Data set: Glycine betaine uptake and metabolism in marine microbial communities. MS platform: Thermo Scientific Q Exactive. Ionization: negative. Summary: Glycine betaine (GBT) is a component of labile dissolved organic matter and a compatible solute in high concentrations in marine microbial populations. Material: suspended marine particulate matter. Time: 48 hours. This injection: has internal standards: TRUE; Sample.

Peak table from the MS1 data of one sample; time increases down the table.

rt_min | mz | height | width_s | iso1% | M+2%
4.80 | 131.0353 | 5.6e5 | 8 | - | -
4.80 | 171.0668 | 5.4e5 | 5 | - | -
4.80 | 133.0509 | 5.3e5 | 7 | - | -
4.80 | 130.0401 | 5.3e5 | 6 | - | -
4.80 | 118.0400 | 5.2e5 | 5 | - | -
4.80 | 157.0511 | 5.2e5 | 9 | - | -
4.80 | 186.0779 | 4.5e5 | 6 | - | -
4.80 | 159.0667 | 4.3e5 | 11 | - | -
4.80 | 150.0664 | 3.8e5 | 7 | - | -
4.80 | 175.0617 | 2.8e5 | 9 | - | -
4.80 | 144.0557 | 2.6e5 | 10 | - | -
4.80 | 177.0773 | 2.6e5 | 15 | - | -
4.80 | 189.0774 | 2.5e5 | 8 | - | -
4.80 | 172.0620 | 2.5e5 | 6 | - | -
4.80 | 146.0714 | 2.2e5 | 9 | - | -
4.80 | 117.9276 | 1.9e5 | 26 | - | -
4.81 | 112.9981 | 1.7e5 | 12 | - | -
4.81 | 111.0188 | 1.4e5 | 10 | - | -
4.86 | 114.9351 | 5.9e5 | 13 | - | -
4.86 | 134.0349 | 5.4e5 | 5 | - | -
4.86 | 95.0239 | 3.6e5 | 11 | - | -
4.86 | 173.0460 | 1.8e5 | 8 | - | -
4.88 | 227.9087 | 2.3e5 | 26 | - | -
4.88 | 63.9994 | 1.6e5 | 11 | - | -
4.89 | 180.0895 | 2.3e5 | 42 | - | -
4.91 | 141.0006 | 1.3e5 | 13 | - | -
4.91 | 154.0865 | 1.0e5 | 8 | - | -
4.94 | 61.1145 | 8.0e5 | 5 | - | -
4.94 | 180.0934 | 4.3e5 | 33 | - | -
4.96 | 164.0345 | 2.4e5 | 39 | - | -
4.96 | 213.0729 | 1.7e5 | 8 | - | -
4.96 | 74.9897 | 1.6e5 | 15 | - | -
4.97 | 294.1793 | 8.4e4 | 8 | - | -
4.99 | 336.3275 | 9.8e4 | 13 | - | -
5.00 | 100.0392 | 1.2e5 | 15 | - | -
5.02 | 114.9350 | 5.9e5 | 8 | - | -
5.02 | 112.9845 | 9.1e4 | 11 | - | -
5.03 | 178.0804 | 2.4e5 | 37 | - | -
5.06 | 95.9790 | 2.3e5 | 31 | - | -
5.06 | 128.0343 | 1.0e5 | 8 | - | -
5.08 | 240.9375 | 1.0e5 | 10 | - | -
5.10 | 79.9561 | 2.6e5 | 26 | - | -
5.10 | 112.9981 | 1.1e5 | 5 | - | -
5.11 | 227.9092 | 2.0e5 | 9 | - | -
5.14 | 120.0556 | 9.3e5 | 4 | - | -
5.14 | 171.0668 | 5.7e5 | 8 | - | -
5.14 | 118.0399 | 5.7e5 | 8 | - | -
5.14 | 130.0400 | 4.7e5 | 6 | - | -
5.14 | 121.0508 | 4.6e5 | 8 | - | -
5.14 | 162.0664 | 3.0e5 | 10 | - | -
5.14 | 189.0773 | 2.8e5 | 7 | - | -
5.14 | 96.0555 | 2.6e5 | 11 | - | -
5.14 | 97.0395 | 1.7e5 | 15 | - | -
5.14 | 134.0714 | 1.6e5 | 10 | - | -
5.14 | 239.1062 | 1.3e5 | 6 | - | -
5.17 | 123.9009 | 1.4e5 | 19 | - | -
5.19 | 60.9666 | 8.6e5 | 9 | - | -
5.19 | 61.0165 | 8.5e5 | 7 | - | -
5.19 | 114.9351 | 6.5e5 | 13 | - | -
5.19 | 61.0269 | 3.4e5 | 27 | - | -
5.19 | 115.0389 | 1.8e5 | 39 | - | -
5.21 | 261.0963 | 3.6e5 | 31 | - | -
5.21 | 212.9505 | 1.6e5 | 24 | - | -
5.22 | 61.0172 | 5.4e5 | 12 | - | -
5.22 | 63.9994 | 1.7e5 | 6 | - | -
5.24 | 131.0353 | 2.6e5 | 4 | - | -
5.24 | 122.0349 | 2.5e5 | 20 | - | -
5.24 | 239.1060 | 1.2e5 | 6 | - | -
5.25 | 95.9830 | 7.0e5 | 32 | - | -
5.25 | 96.9755 | 2.1e5 | 32 | - | -
5.27 | 227.9052 | 2.4e5 | 43 | - | -
5.27 | 72.0079 | 1.7e5 | 45 | - | -
5.28 | 114.9350 | 6.0e5 | 6 | - | -
5.30 | 112.9981 | 1.7e5 | 26 | - | -
5.34 | 325.1843 | 1.5e5 | 32 | - | -
5.36 | 87.0076 | 1.8e5 | 30 | - | -
5.41 | 61.0095 | 1.4e5 | 9 | - | -
5.41 | 167.0568 | 1.2e5 | 10 | - | -
5.42 | 199.0363 | 1.6e5 | 13 | - | -
5.44 | 124.0505 | 9.2e5 | 5 | - | -
5.44 | 134.0350 | 9.0e5 | 5 | - | -
5.44 | 147.0667 | 8.5e5 | 5 | - | -
5.44 | 122.0348 | 8.0e5 | 5 | - | -
5.44 | 186.0779 | 8.0e5 | 4 | - | -
5.44 | 150.0664 | 7.8e5 | 5 | - | -
5.44 | 81.0446 | 7.5e5 | 4 | - | -
5.44 | 118.0400 | 7.2e5 | 4 | - | -
5.44 | 159.0667 | 7.0e5 | 5 | - | -
5.44 | 108.0555 | 6.9e5 | 5 | - | -
5.44 | 65.9972 | 6.7e5 | 8 | - | -
5.44 | 107.0239 | 6.5e5 | 5 | - | -
5.44 | 162.0665 | 6.5e5 | 5 | - | -
5.44 | 175.0618 | 6.4e5 | 5 | - | -
5.44 | 138.0662 | 6.4e5 | 6 | - | -
5.44 | 95.0239 | 5.6e5 | 7 | - | -
5.44 | 97.0395 | 5.4e5 | 8 | - | -
5.44 | 108.0191 | 5.3e5 | 7 | - | -
5.44 | 96.0555 | 5.1e5 | 4 | - | -
5.44 | 172.0622 | 5.1e5 | 5 | - | -
5.44 | 198.0780 | 5.0e5 | 5 | - | -
